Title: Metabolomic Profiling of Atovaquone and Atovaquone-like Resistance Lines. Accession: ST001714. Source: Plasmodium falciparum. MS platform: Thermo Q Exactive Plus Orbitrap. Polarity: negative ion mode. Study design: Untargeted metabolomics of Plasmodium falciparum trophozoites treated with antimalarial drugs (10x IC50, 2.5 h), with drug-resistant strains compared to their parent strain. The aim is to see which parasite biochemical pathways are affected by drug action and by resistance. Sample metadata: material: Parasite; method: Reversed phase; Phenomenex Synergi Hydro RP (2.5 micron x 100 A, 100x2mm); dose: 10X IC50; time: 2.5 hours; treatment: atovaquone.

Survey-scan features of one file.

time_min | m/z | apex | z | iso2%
5.88 | 337.026 | 9.1e4 | 1 | -
5.88 | 284.030 | 9.0e4 | - | -
5.89 | 295.141 | 1.3e5 | 1 | -
5.92 | 222.030 | 1.1e5 | 1 | -
5.95 | 652.179 | 1.3e5 | 1 | -
5.96 | 272.054 | 5.3e5 | 1 | -
5.98 | 487.100 | 2.2e5 | 1 | -
5.99 | 569.103 | 2.5e5 | 1 | -
6.00 | 274.104 | 3.7e5 | 1 | -
6.05 | 179.056 | 6.3e5 | - | -
6.08 | 167.997 | 1.1e5 | - | -
6.08 | 165.040 | 1.0e5 | - | -
6.09 | 425.081 | 3.9e5 | 1 | 10
6.13 | 277.054 | 4.1e5 | - | -
6.13 | 88.048 | 3.8e5 | - | -
6.13 | 119.035 | 1.0e5 | - | -
6.13 | 307.984 | 1.0e5 | 1 | -
6.14 | 487.252 | 1.4e5 | 1 | -
6.14 | 353.040 | 9.1e4 | 1 | -
6.20 | 105.019 | 2.1e5 | - | -
6.21 | 349.077 | 1.9e5 | 1 | -
6.21 | 336.087 | 9.9e4 | 1 | -
6.26 | 269.075 | 2.1e5 | 1 | -
6.33 | 119.035 | 9.1e4 | - | -
6.51 | 549.038 | 1.4e5 | 1 | -
6.52 | 282.084 | 4.9e5 | 1 | -
6.53 | 543.021 | 1.9e5 | 1 | -
6.53 | 563.023 | 1.0e5 | - | -
6.53 | 464.026 | 1.0e5 | - | -
6.58 | 241.012 | 1.3e5 | - | -
6.65 | 288.156 | 1.0e5 | 1 | -
6.66 | 291.989 | 5.6e5 | - | -
6.66 | 158.118 | 5.2e5 | 1 | -
6.66 | 234.976 | 3.3e5 | 1 | 40
6.66 | 157.123 | 2.8e5 | - | -
6.66 | 171.139 | 1.7e5 | - | -
6.66 | 143.108 | 1.5e5 | - | -
6.66 | 201.025 | 1.4e5 | 1 | 15
6.66 | 135.045 | 1.4e5 | 1 | -
6.66 | 231.978 | 1.3e5 | - | -
6.66 | 221.983 | 1.2e5 | - | -
6.66 | 209.963 | 1.1e5 | - | -
6.66 | 233.964 | 1.0e5 | - | -
6.66 | 220.996 | 9.8e4 | - | -
6.67 | 263.994 | 4.7e5 | 1 | 8
6.67 | 202.987 | 2.2e5 | 1 | -
6.67 | 251.974 | 1.5e5 | - | -
6.67 | 174.113 | 1.3e5 | - | -
6.67 | 236.106 | 1.3e5 | - | -
6.77 | 345.062 | 1.8e5 | - | -
6.77 | 351.079 | 1.3e5 | 1 | -
6.81 | 313.102 | 1.2e5 | - | -
6.81 | 219.077 | 1.1e5 | - | -
6.85 | 465.117 | 4.2e5 | 1 | 4
6.85 | 631.215 | 1.3e5 | 1 | -
6.85 | 134.045 | 1.1e5 | - | -
6.86 | 134.047 | 1.2e5 | - | -
6.87 | 211.001 | 6.8e5 | - | -
6.90 | 285.255 | 9.5e4 | 1 | -
6.91 | 481.091 | 2.4e5 | 1 | -
6.91 | 190.037 | 1.5e5 | 1 | -
6.91 | 264.160 | 1.4e5 | 1 | -
6.92 | 495.194 | 1.0e5 | - | -
6.93 | 367.052 | 4.2e5 | 1 | -
6.93 | 260.976 | 1.8e5 | - | -
6.94 | 149.045 | 1.2e5 | - | -
6.94 | 298.931 | 1.2e5 | - | -
6.95 | 254.959 | 6.3e5 | 1 | -
6.95 | 292.915 | 2.7e5 | - | -
6.95 | 191.073 | 2.2e5 | - | -
6.95 | 221.093 | 2.0e5 | - | -
6.95 | 281.124 | 1.9e5 | 1 | -
6.96 | 465.029 | 2.5e5 | 1 | -
6.96 | 159.939 | 2.2e5 | - | -
6.96 | 336.887 | 1.3e5 | - | -
6.96 | 241.929 | 9.4e4 | - | -
6.97 | 269.923 | 3.4e5 | - | -
6.97 | 198.918 | 1.9e5 | - | -
6.97 | 128.035 | 1.8e5 | - | -
6.97 | 563.006 | 1.8e5 | - | -
6.97 | 330.870 | 1.7e5 | - | -
6.97 | 434.864 | 1.1e5 | - | -
6.97 | 532.841 | 1.1e5 | - | -
6.98 | 249.097 | 1.3e5 | 1 | -
6.98 | 119.032 | 1.2e5 | - | -
6.98 | 660.983 | 9.8e4 | - | -
7.00 | 304.115 | 3.1e5 | - | -
7.00 | 178.940 | 1.9e5 | - | -
7.00 | 428.847 | 1.6e5 | - | -
7.00 | 162.931 | 9.0e4 | - | -
7.01 | 541.024 | 6.6e5 | 1 | 5
7.01 | 639.001 | 4.4e5 | 1 | 6
7.01 | 216.961 | 2.4e5 | - | -
7.01 | 191.073 | 2.0e5 | 1 | -
7.01 | 402.092 | 1.7e5 | - | -
7.01 | 197.895 | 1.6e5 | 1 | -
7.01 | 190.965 | 1.1e5 | - | -
7.01 | 117.036 | 1.1e5 | - | -
7.01 | 307.879 | 1.1e5 | - | -
7.01 | 161.936 | 9.6e4 | - | -
7.01 | 247.858 | 9.4e4 | - | -
7.02 | 130.944 | 5.8e5 | - | -
7.02 | 96.959 | 4.5e5 | - | -
7.02 | 608.836 | 3.7e5 | - | -
7.02 | 736.978 | 2.7e5 | - | -
7.02 | 526.824 | 1.9e5 | - | -
7.02 | 128.035 | 1.8e5 | - | -
7.03 | 96.979 | 6.3e5 | - | -
7.03 | 139.980 | 3.8e5 | - | -
7.03 | 194.974 | 2.8e5 | - | -
7.03 | 194.918 | 2.4e5 | - | -
7.03 | 624.801 | 2.1e5 | - | -
7.03 | 149.045 | 1.5e5 | - | -
7.03 | 96.834 | 1.4e5 | - | -
7.03 | 541.789 | 1.0e5 | 1 | -
7.04 | 89.024 | 3.5e5 | - | -
7.04 | 96.953 | 1.9e5 | - | -
7.04 | 96.987 | 1.7e5 | - | -
7.04 | 443.812 | 1.1e5 | - | -
7.04 | 96.963 | 4.2e5 | - | -
7.04 | 96.959 | 2.6e5 | - | -
7.04 | 142.973 | 2.1e5 | - | -
7.04 | 292.974 | 1.4e5 | - | -
7.04 | 115.076 | 1.1e5 | - | -
7.05 | 178.940 | 5.0e5 | - | -
7.05 | 96.988 | 1.9e5 | - | -
7.05 | 176.960 | 1.0e5 | - | -
7.06 | 160.935 | 5.9e5 | - | -
7.06 | 195.051 | 4.5e5 | 1 | -
7.06 | 117.929 | 3.7e5 | - | -
7.06 | 176.056 | 3.4e5 | - | -
7.06 | 97.974 | 2.8e5 | - | -
7.06 | 96.986 | 2.1e5 | - | -
7.06 | 96.957 | 1.9e5 | - | -
7.06 | 639.765 | 1.7e5 | - | -
7.06 | 96.956 | 1.6e5 | - | -
7.06 | 96.950 | 1.2e5 | - | -
7.06 | 194.996 | 1.1e5 | - | -
7.06 | 737.742 | 9.6e4 | - | -
7.07 | 96.952 | 2.6e5 | - | -
7.07 | 194.897 | 1.2e5 | - | -
7.07 | 118.927 | 1.0e5 | - | -
7.08 | 96.957 | 3.6e5 | - | -
7.08 | 96.834 | 2.8e5 | - | -
7.08 | 96.942 | 1.1e5 | - | -
7.10 | 174.947 | 6.6e5 | - | -
7.10 | 194.919 | 6.5e5 | - | -
7.10 | 496.863 | 4.5e5 | - | -
7.10 | 343.020 | 3.3e5 | - | -
7.10 | 96.989 | 2.9e5 | - | -
7.10 | 119.035 | 2.5e5 | - | -
7.10 | 96.950 | 2.4e5 | - | -
7.10 | 97.059 | 2.1e5 | - | -
7.10 | 194.980 | 2.1e5 | - | -
7.10 | 177.940 | 2.0e5 | - | -
7.10 | 195.001 | 1.2e5 | - | -
7.11 | 96.987 | 3.9e5 | - | -
7.11 | 194.972 | 3.8e5 | - | -
7.11 | 96.880 | 2.1e5 | - | -
7.11 | 176.912 | 1.8e5 | - | -
7.11 | 194.995 | 1.7e5 | - | -
7.11 | 194.690 | 1.0e5 | - | -
7.11 | 176.958 | 9.6e4 | - | -
7.12 | 96.953 | 3.8e5 | - | -
7.12 | 292.873 | 2.4e5 | - | -
7.12 | 254.913 | 1.1e5 | - | -
7.12 | 397.890 | 1.0e5 | - | -
7.13 | 195.950 | 6.6e5 | - | -
7.13 | 96.950 | 3.1e5 | - | -
7.14 | 220.943 | 2.6e5 | - | -
7.14 | 231.135 | 1.3e5 | - | -
7.15 | 246.046 | 2.2e5 | - | -
7.16 | 531.126 | 3.2e5 | 1 | -
7.16 | 667.059 | 3.1e5 | - | -
7.16 | 765.036 | 2.6e5 | - | -
7.16 | 195.202 | 9.9e4 | - | -
7.17 | 569.082 | 4.1e5 | 1 | -
7.17 | 537.738 | 2.2e5 | - | -
7.17 | 114.934 | 1.8e5 | - | -
7.17 | 300.909 | 1.0e5 | - | -
7.18 | 194.559 | 1.6e5 | - | -
7.19 | 293.927 | 5.3e5 | - | -
7.19 | 398.886 | 3.8e5 | - | -
7.19 | 782.808 | 3.2e5 | - | -
7.19 | 194.898 | 2.4e5 | - | -
7.19 | 96.943 | 2.0e5 | - | -
7.19 | 96.880 | 2.0e5 | - | -
7.19 | 177.941 | 1.5e5 | - | -
7.20 | 490.881 | 3.1e5 | - | -
7.20 | 308.978 | 2.8e5 | - | -
7.20 | 292.871 | 2.2e5 | - | -
7.20 | 194.976 | 1.6e5 | - | -
7.20 | 716.006 | 1.5e5 | - | -
7.20 | 194.892 | 1.0e5 | - | -
7.20 | 686.835 | 1.0e5 | - | -
7.21 | 139.980 | 5.7e5 | - | -
7.21 | 194.922 | 2.3e5 | - | -
7.21 | 194.970 | 2.2e5 | - | -
7.21 | 96.990 | 1.8e5 | - | -
7.22 | 96.953 | 3.4e5 | - | -
7.22 | 757.920 | 2.9e5 | - | -
7.22 | 133.014 | 2.7e5 | - | -
7.22 | 96.950 | 2.6e5 | - | -
7.22 | 96.983 | 2.2e5 | - | -
7.22 | 194.891 | 1.4e5 | - | -
7.22 | 184.985 | 1.1e5 | - | -
7.22 | 97.976 | 1.1e5 | - | -
7.22 | 201.017 | 9.0e4 | - | -
7.23 | 211.001 | 5.7e5 | 1 | -
7.23 | 96.957 | 5.5e5 | - | -
7.23 | 96.982 | 4.7e5 | - | -
7.23 | 96.987 | 3.1e5 | - | -
7.23 | 194.912 | 2.5e5 | - | -
7.23 | 96.834 | 2.0e5 | - | -
7.23 | 588.858 | 1.7e5 | - | -
7.23 | 252.952 | 1.2e5 | - | -
7.25 | 122.966 | 2.8e5 | - | -
7.25 | 96.986 | 2.7e5 | - | -
7.26 | 197.002 | 1.1e5 | - | -
7.26 | 96.983 | 2.7e5 | - | -
7.26 | 194.980 | 2.1e5 | - | -
7.27 | 194.966 | 2.4e5 | - | -
7.27 | 292.877 | 1.0e5 | - | -
7.27 | 96.950 | 9.9e4 | - | -
7.28 | 495.866 | 1.2e5 | - | -
7.28 | 100.040 | 9.1e4 | - | -
7.29 | 96.960 | 4.7e5 | - | -
7.29 | 194.919 | 2.6e5 | - | -
7.29 | 722.989 | 2.3e5 | 1 | -
7.29 | 706.813 | 1.6e5 | - | -
7.30 | 158.925 | 3.1e5 | - | -
7.30 | 172.134 | 1.5e5 | - | -
7.30 | 304.230 | 1.1e5 | 1 | -
7.31 | 527.035 | 1.5e5 | - | -
7.31 | 251.071 | 1.3e5 | - | -
7.32 | 174.113 | 2.1e5 | - | -
7.32 | 330.870 | 1.6e5 | - | -
7.32 | 748.907 | 1.6e5 | - | -
7.32 | 269.923 | 1.5e5 | - | -
7.32 | 625.012 | 1.5e5 | - | -
7.32 | 216.961 | 1.5e5 | - | -
7.32 | 291.989 | 1.4e5 | - | -
7.32 | 319.043 | 1.4e5 | - | -
7.32 | 191.073 | 1.4e5 | - | -
7.32 | 159.939 | 1.3e5 | - | -
7.32 | 428.847 | 1.3e5 | - | -
7.32 | 234.135 | 1.2e5 | - | -
7.32 | 417.020 | 1.1e5 | - | -
7.33 | 650.930 | 5.3e5 | 1 | 7
7.33 | 574.935 | 3.7e5 | - | -
7.33 | 617.029 | 3.0e5 | 1 | -
7.33 | 204.124 | 1.7e5 | - | -
7.33 | 249.978 | 1.7e5 | - | -
7.33 | 672.912 | 1.3e5 | - | -
7.33 | 121.031 | 9.3e4 | - | -
7.34 | 476.958 | 2.0e5 | - | -
7.34 | 715.006 | 1.3e5 | - | -
7.35 | 100.933 | 4.7e5 | - | -
7.35 | 160.935 | 3.9e5 | - | -
7.35 | 378.981 | 1.7e5 | - | -
7.36 | 115.921 | 6.4e5 | - | -
7.36 | 162.931 | 2.3e5 | - | -
7.36 | 158.939 | 1.1e5 | - | -
7.37 | 139.038 | 3.4e5 | - | -
7.37 | 141.976 | 3.1e5 | 1 | 60
7.37 | 348.158 | 1.8e5 | 1 | -
7.37 | 237.062 | 1.8e5 | - | -
7.37 | 386.114 | 1.7e5 | 1 | -
7.37 | 112.986 | 1.7e5 | - | -
7.37 | 187.978 | 1.5e5 | 1 | -
7.37 | 118.036 | 1.2e5 | - | -
7.37 | 116.040 | 1.2e5 | - | -
7.37 | 168.969 | 1.2e5 | - | -
7.37 | 164.927 | 9.7e4 | - | -
7.38 | 119.032 | 4.8e5 | - | -
7.38 | 190.971 | 4.2e5 | - | -
7.38 | 117.036 | 4.0e5 | - | -
7.38 | 154.975 | 3.7e5 | - | -
7.38 | 85.008 | 3.7e5 | - | -
7.38 | 188.975 | 3.1e5 | - | -
7.38 | 109.008 | 2.8e5 | 1 | 48
7.38 | 137.043 | 2.1e5 | - | -
7.38 | 189.974 | 2.1e5 | - | -
7.38 | 124.962 | 2.0e5 | - | -
7.38 | 107.013 | 1.8e5 | - | -
7.38 | 153.015 | 1.5e5 | - | -
7.38 | 108.012 | 1.4e5 | - | -
7.38 | 170.964 | 1.3e5 | - | -
7.38 | 280.239 | 1.3e5 | - | -
7.39 | 264.952 | 5.1e5 | - | -
7.39 | 191.020 | 3.5e5 | - | -
7.39 | 273.218 | 2.4e5 | 1 | -
7.39 | 129.015 | 2.4e5 | - | -
7.39 | 149.043 | 2.3e5 | - | -
7.39 | 125.023 | 1.8e5 | - | -
7.39 | 222.938 | 1.7e5 | - | -
7.39 | 275.198 | 1.7e5 | - | -
7.39 | 204.124 | 1.6e5 | - | -
7.39 | 172.098 | 1.6e5 | - | -
7.39 | 158.974 | 1.6e5 | - | -
7.39 | 186.965 | 1.4e5 | - | -
7.39 | 362.929 | 1.3e5 | - | -
7.39 | 165.035 | 1.2e5 | - | -
7.39 | 152.019 | 1.2e5 | - | -
7.39 | 327.169 | 1.1e5 | - | -
7.39 | 128.018 | 1.1e5 | - | -
7.39 | 163.039 | 9.7e4 | - | -
7.39 | 163.061 | 9.7e4 | - | -
7.39 | 235.119 | 9.3e4 | - | -
7.39 | 348.195 | 9.3e4 | - | -
7.39 | 135.027 | 9.1e4 | - | -
7.40 | 88.988 | 3.4e5 | - | -
7.40 | 331.260 | 2.1e5 | 1 | -
7.40 | 175.097 | 1.6e5 | - | -
7.40 | 96.979 | 1.5e5 | - | -
7.40 | 383.232 | 1.3e5 | - | -
7.40 | 219.087 | 1.2e5 | - | -
7.41 | 164.957 | 4.2e5 | - | -
7.41 | 201.017 | 3.5e5 | - | -
7.41 | 274.104 | 2.3e5 | 1 | -
7.41 | 187.001 | 2.1e5 | - | -
7.41 | 198.918 | 2.0e5 | - | -
7.41 | 232.119 | 1.2e5 | - | -
7.41 | 94.981 | 9.5e4 | - | -
7.42 | 402.092 | 6.0e5 | 1 | -
7.42 | 127.001 | 5.3e5 | - | -
7.42 | 254.959 | 4.5e5 | - | -
7.42 | 133.014 | 3.0e5 | - | -
7.42 | 202.987 | 1.5e5 | - | -
7.42 | 96.980 | 1.4e5 | - | -
7.42 | 149.045 | 1.4e5 | - | -
7.42 | 101.024 | 1.4e5 | - | -
7.42 | 260.976 | 1.3e5 | - | -
7.42 | 341.025 | 1.3e5 | - | -
7.42 | 164.889 | 1.1e5 | - | -
7.42 | 131.010 | 1.0e5 | - | -
7.42 | 96.964 | 9.8e4 | - | -
7.42 | 185.043 | 9.1e4 | - | -
7.43 | 265.169 | 6.1e5 | 1 | 32
7.43 | 193.035 | 4.2e5 | 1 | 24
7.43 | 211.074 | 3.3e5 | 1 | 33
7.43 | 223.020 | 1.7e5 | - | -
7.43 | 194.095 | 1.5e5 | - | -
7.43 | 234.976 | 1.5e5 | - | -
7.43 | 208.074 | 1.5e5 | - | -
7.43 | 210.090 | 1.3e5 | - | -
7.43 | 151.038 | 9.9e4 | - | -
7.44 | 284.155 | 5.1e5 | 1 | 64
7.44 | 249.174 | 2.3e5 | - | -
7.44 | 153.869 | 1.5e5 | - | -
7.44 | 155.866 | 9.6e4 | - | -
7.44 | 230.914 | 9.3e4 | - | -
7.45 | 116.972 | 4.3e5 | - | -
7.45 | 270.140 | 4.0e5 | 1 | 67
7.45 | 118.969 | 1.4e5 | - | -
7.45 | 248.142 | 1.1e5 | - | -
7.45 | 250.158 | 9.1e4 | - | -
7.46 | 214.113 | 5.9e5 | 1 | 64
7.46 | 216.093 | 4.5e5 | 1 | -
7.46 | 402.071 | 1.4e5 | - | -
7.47 | 387.010 | 6.7e5 | 1 | -
7.47 | 201.802 | 4.7e5 | - | -
7.47 | 156.925 | 4.6e5 | - | -
7.47 | 135.895 | 4.2e5 | 1 | 36
7.47 | 290.088 | 4.0e5 | 1 | -
7.47 | 192.959 | 2.6e5 | - | -
7.47 | 193.816 | 2.5e5 | - | -
7.47 | 206.870 | 2.1e5 | - | -
7.47 | 252.905 | 2.0e5 | - | -
7.47 | 152.872 | 1.7e5 | - | -
7.47 | 162.839 | 1.3e5 | - | -
7.47 | 160.842 | 1.1e5 | - | -
7.47 | 268.870 | 1.1e5 | - | -
7.47 | 336.887 | 1.1e5 | - | -
7.47 | 173.057 | 9.9e4 | - | -
7.48 | 234.802 | 3.8e5 | - | -
7.48 | 232.801 | 2.4e5 | - | -
7.48 | 228.804 | 2.3e5 | - | -
7.48 | 233.803 | 1.6e5 | - | -
7.48 | 190.905 | 1.5e5 | - | -
7.48 | 235.800 | 1.3e5 | - | -
7.48 | 128.035 | 1.3e5 | - | -
7.48 | 238.796 | 1.1e5 | - | -
7.48 | 192.902 | 1.0e5 | - | -
7.49 | 272.089 | 4.6e5 | 1 | -
7.49 | 236.799 | 3.7e5 | - | -
7.49 | 230.801 | 2.6e5 | - | -
7.49 | 233.800 | 2.5e5 | - | -
7.49 | 234.799 | 2.5e5 | - | -
7.49 | 231.803 | 2.4e5 | - | -
7.49 | 236.804 | 1.5e5 | - | -
7.49 | 238.801 | 1.4e5 | - | -
7.49 | 232.799 | 1.3e5 | - | -
7.49 | 208.867 | 1.2e5 | - | -
7.50 | 203.098 | 4.4e5 | - | -
7.50 | 294.999 | 3.6e5 | 1 | 31
7.50 | 316.981 | 1.2e5 | - | -
7.50 | 180.860 | 1.2e5 | - | -
7.52 | 264.988 | 2.3e5 | - | -
7.52 | 423.092 | 1.9e5 | 1 | -
